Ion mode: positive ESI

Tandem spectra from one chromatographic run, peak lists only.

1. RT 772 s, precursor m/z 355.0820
1) 269.9814|7%
2) 268.9947|68%
3) 268.0017|10%
4) 267.0083|100%
5) 254.9313|10%
6) 253.9654|14%
7) 252.9885|13%
8) 252.9556|22%
9) 251.9782|23%
10) 250.9754|78%
11) 224.9115|16%
12) 222.9456|20%
13) 206.9990|7%
14) 205.0232|9%
15) 113.0838|13%
16) 97.0516|7%
17) 95.0916|6%
18) 88.0783|48%
19) 88.0262|13%
20) 85.0492|16%
21) 77.0084|7%
22) 73.0503|76%

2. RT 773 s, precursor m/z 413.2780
1) 413.2799|10%
2) 327.9738|12%
3) 326.9750|100%
4) 294.2873|6%
5) 269.9952|8%
6) 268.9887|7%
7) 267.0107|12%
8) 252.9652|6%
9) 250.9813|10%
10) 230.2511|11%
11) 202.2125|6%
12) 189.0251|6%
13) 172.1207|8%
14) 151.0271|7%
15) 147.0758|12%
16) 133.0152|7%
17) 116.0601|33%
18) 110.0999|6%
19) 107.0882|6%
20) 106.0650|7%
21) 73.0505|27%
22) 59.9903|11%

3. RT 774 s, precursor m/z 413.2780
1) 328.9761|6%
2) 327.9834|23%
3) 327.9672|9%
4) 326.9701|100%
5) 296.9223|5%
6) 295.2910|5%
7) 285.0195|8%
8) 268.9971|6%
9) 268.0199|5%
10) 267.0082|5%
11) 264.0696|14%
12) 250.9718|6%
13) 231.2565|5%
14) 219.1873|9%
15) 172.1263|5%
16) 151.0298|6%
17) 126.1329|5%
18) 116.0577|32%
19) 105.0758|7%
20) 95.0952|11%
21) 88.0255|8%
22) 73.0517|23%

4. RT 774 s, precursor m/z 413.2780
1) 396.3075|6%
2) 382.9827|8%
3) 327.9746|11%
4) 326.9750|100%
5) 323.2348|9%
6) 302.1364|4%
7) 296.9390|4%
8) 271.2250|8%
9) 267.0150|10%
10) 252.9561|7%
11) 224.9279|14%
12) 172.1176|6%
13) 147.0736|5%
14) 133.0156|4%
15) 128.1458|5%
16) 118.0596|4%
17) 116.0558|47%
18) 95.0895|4%
19) 88.0249|17%
20) 81.0692|5%
21) 73.0515|8%
22) 59.9883|6%

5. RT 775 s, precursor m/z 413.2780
1) 400.8420|6%
2) 327.9847|11%
3) 327.0172|7%
4) 326.9802|100%
5) 297.2953|6%
6) 268.0035|12%
7) 216.1447|14%
8) 208.0800|7%
9) 183.0604|7%
10) 178.0928|7%
11) 172.1209|14%
12) 171.0094|6%
13) 159.1337|7%
14) 152.0245|8%
15) 128.1458|9%
16) 116.0584|85%
17) 114.9338|6%
18) 109.1094|11%
19) 91.0597|15%
20) 74.0528|10%
21) 73.0505|20%
22) 67.0643|11%

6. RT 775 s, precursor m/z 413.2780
1) 399.0247|6%
2) 374.3069|4%
3) 328.9716|7%
4) 326.9789|100%
5) 324.9950|7%
6) 309.0140|6%
7) 297.2701|4%
8) 296.9240|7%
9) 219.1762|6%
10) 214.1367|5%
11) 211.9770|5%
12) 189.0412|7%
13) 171.0249|4%
14) 152.0264|9%
15) 151.0288|6%
16) 137.1461|5%
17) 119.0383|7%
18) 116.0581|38%
19) 88.0260|21%
20) 83.0848|4%
21) 73.0496|19%
22) 70.0746|4%

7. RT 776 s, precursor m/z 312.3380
1) 312.3337|98%
2) 252.0568|7%
3) 250.9643|5%
4) 214.2286|4%
5) 201.2152|5%
6) 144.1453|7%
7) 116.1136|8%
8) 109.1145|4%
9) 106.0915|11%
10) 103.0975|5%
11) 102.0960|39%
12) 97.1029|4%
13) 88.0799|100%
14) 86.0622|12%
15) 85.1070|5%
16) 83.0878|6%
17) 81.0713|15%
18) 77.0437|13%
19) 74.0638|25%
20) 72.0812|4%
21) 71.0892|10%
22) 70.0686|5%

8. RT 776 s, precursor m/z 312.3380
1) 312.3362|100%
2) 252.9670|3%
3) 192.9862|4%
4) 172.1770|3%
5) 144.1440|3%
6) 130.1273|6%
7) 116.1107|17%
8) 111.0864|3%
9) 107.0792|3%
10) 106.0942|8%
11) 102.0952|46%
12) 100.0827|5%
13) 97.0720|3%
14) 93.0727|2%
15) 88.0800|56%
16) 86.0621|4%
17) 84.0861|3%
18) 83.0911|3%
19) 81.0727|7%
20) 74.0641|13%
21) 72.0844|2%
22) 71.0889|6%

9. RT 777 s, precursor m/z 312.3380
1) 312.3360|85%
2) 298.3163|7%
3) 158.1621|8%
4) 145.1499|8%
5) 144.1429|7%
6) 136.1120|4%
7) 130.1255|14%
8) 116.1123|18%
9) 111.0848|5%
10) 106.0878|4%
11) 102.0968|75%
12) 98.0674|9%
13) 97.1024|6%
14) 97.0697|5%
15) 95.0903|6%
16) 89.0890|4%
17) 88.0799|100%
18) 85.1063|7%
19) 79.0610|5%
20) 74.0648|17%
21) 70.0700|4%
22) 69.0736|5%

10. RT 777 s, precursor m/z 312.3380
1) 312.3362|100%
2) 298.3150|14%
3) 272.3097|5%
4) 228.2322|4%
5) 163.1570|4%
6) 158.1588|4%
7) 144.1416|7%
8) 130.1320|10%
9) 117.1191|4%
10) 116.1153|17%
11) 109.1093|5%
12) 107.0876|4%
13) 106.0902|5%
14) 102.0966|48%
15) 95.0901|4%
16) 93.0750|6%
17) 88.0788|94%
18) 83.0911|11%
19) 77.0398|4%
20) 74.0629|8%
21) 71.0883|4%
22) 69.0733|4%

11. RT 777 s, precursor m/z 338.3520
1) 149.1385|13%
2) 135.1208|35%
3) 125.1013|15%
4) 121.1056|51%
5) 114.0966|19%
6) 111.1213|14%
7) 111.0849|34%
8) 109.1065|40%
9) 107.0900|55%
10) 100.0799|28%
11) 97.1052|75%
12) 97.0694|43%
13) 95.0896|89%
14) 93.0743|86%
15) 91.0584|33%
16) 85.1049|14%
17) 83.0897|100%
18) 81.0737|72%
19) 79.0580|59%
20) 77.0426|19%
21) 69.0737|67%
22) 67.0577|19%

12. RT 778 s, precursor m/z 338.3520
1) 149.1388|14%
2) 135.1222|31%
3) 121.1060|36%
4) 114.0965|16%
5) 111.1212|17%
6) 111.0847|27%
7) 109.1052|22%
8) 107.0903|58%
9) 100.0802|24%
10) 97.1052|79%
11) 97.0692|42%
12) 95.0898|83%
13) 93.0740|100%
14) 91.0586|28%
15) 86.0644|17%
16) 85.1062|12%
17) 83.0894|95%
18) 81.0740|73%
19) 79.0585|51%
20) 77.0425|18%
21) 69.0737|63%
22) 67.0590|13%
